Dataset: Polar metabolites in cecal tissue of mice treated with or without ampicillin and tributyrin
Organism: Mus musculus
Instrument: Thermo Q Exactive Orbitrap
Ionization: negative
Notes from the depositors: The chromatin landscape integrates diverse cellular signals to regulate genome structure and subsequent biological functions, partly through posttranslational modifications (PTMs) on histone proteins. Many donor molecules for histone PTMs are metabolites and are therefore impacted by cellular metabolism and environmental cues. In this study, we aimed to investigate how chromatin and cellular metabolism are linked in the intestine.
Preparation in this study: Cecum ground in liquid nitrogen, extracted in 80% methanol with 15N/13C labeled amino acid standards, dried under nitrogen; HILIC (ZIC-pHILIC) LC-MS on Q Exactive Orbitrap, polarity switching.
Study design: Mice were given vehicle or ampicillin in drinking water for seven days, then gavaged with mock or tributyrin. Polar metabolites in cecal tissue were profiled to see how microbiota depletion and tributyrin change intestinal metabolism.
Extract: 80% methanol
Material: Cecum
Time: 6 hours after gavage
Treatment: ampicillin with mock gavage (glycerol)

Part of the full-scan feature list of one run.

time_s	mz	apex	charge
270	809.516	1.4e5	-
272	215.092	9.5e4	-
272	207.051	6.3e4	-
272	274.112	3.8e4	-
272	202.091	3.2e4	-
272	832.510	1.9e5	-
273	116.929	2.4e5	-
273	380.128	5.8e4	-
273	101.036	5.1e4	-
274	808.512	2.9e5	-
275	349.060	1.3e5	-
275	95.917	5.6e4	-
275	230.997	5.5e4	-
276	806.498	1.3e5	-
276	782.498	9.7e4	-
276	855.594	8.6e4	-
276	578.045	3.7e4	-
276	796.514	3.3e4	-
276	576.048	3.3e4	-
277	133.052	2.3e5	-
277	145.087	1.9e5	-
277	93.010	7.1e4	-
277	79.957	6.7e4	-
277	351.218	5.5e4	-
277	235.121	4.9e4	-
277	210.079	3.5e4	-
277	202.073	3.4e4	-
277	841.577	4.2e4	-
279	784.514	2.3e5	-
279	817.579	6.0e4	-
279	783.502	4.6e4	-
279	640.419	3.2e4	-
281	173.987	1.3e5	-
281	209.990	7.5e4	-
281	115.004	5.1e4	-
281	155.071	4.3e4	-
281	814.558	1.9e5	-
281	758.498	1.6e5	-
281	528.274	1.5e5	-
281	506.289	1.1e5	1
281	603.027	1.1e5	1
281	607.021	4.5e4	-
283	94.981	1.7e5	-
283	248.096	1.3e5	-
283	258.117	1.1e5	-
283	383.244	4.0e4	-
283	791.553	1.4e5	-
283	843.557	8.6e4	-
283	822.577	7.9e4	-
283	787.411	6.6e4	-
283	488.142	3.8e4	-
283	781.569	3.7e4	1
284	116.929	3.0e5	-
284	79.957	2.1e5	-
284	72.991	1.8e5	-
284	280.122	1.5e5	-
284	61.008	1.4e5	-
284	159.103	9.3e4	-
284	275.023	7.4e4	-
284	238.108	4.7e4	-
284	149.010	3.9e4	-
284	115.015	3.8e4	-
284	193.018	3.6e4	-
284	262.124	3.2e4	-
285	519.144	2.0e5	1
285	592.364	1.3e5	2
285	842.592	1.2e5	1
285	593.371	1.0e5	2
285	603.354	8.2e4	1
285	815.564	8.1e4	-
285	849.607	6.2e4	-
285	871.591	6.1e4	1
285	596.393	5.2e4	1
285	529.277	4.6e4	-
286	135.945	2.4e5	-
286	137.941	1.1e5	-
287	463.283	2.4e5	-
287	522.356	1.8e5	1
287	515.123	1.6e5	-
287	715.231	1.5e5	1
287	816.576	1.2e5	-
287	612.331	8.1e4	-
287	728.361	7.1e4	-
287	610.370	4.6e4	-
287	504.274	4.3e4	-
287	857.675	4.2e4	-
287	532.377	4.1e4	-
288	154.087	3.1e5	-
288	149.969	2.5e5	-
288	69.009	2.2e5	-
288	329.190	2.0e5	1
288	97.004	1.3e5	-
288	72.993	1.0e5	-
288	59.985	9.0e4	-
288	94.005	7.9e4	-
288	333.198	7.6e4	-
288	144.992	7.1e4	-
288	204.124	5.9e4	-
288	239.129	5.1e4	-
288	243.172	4.7e4	-
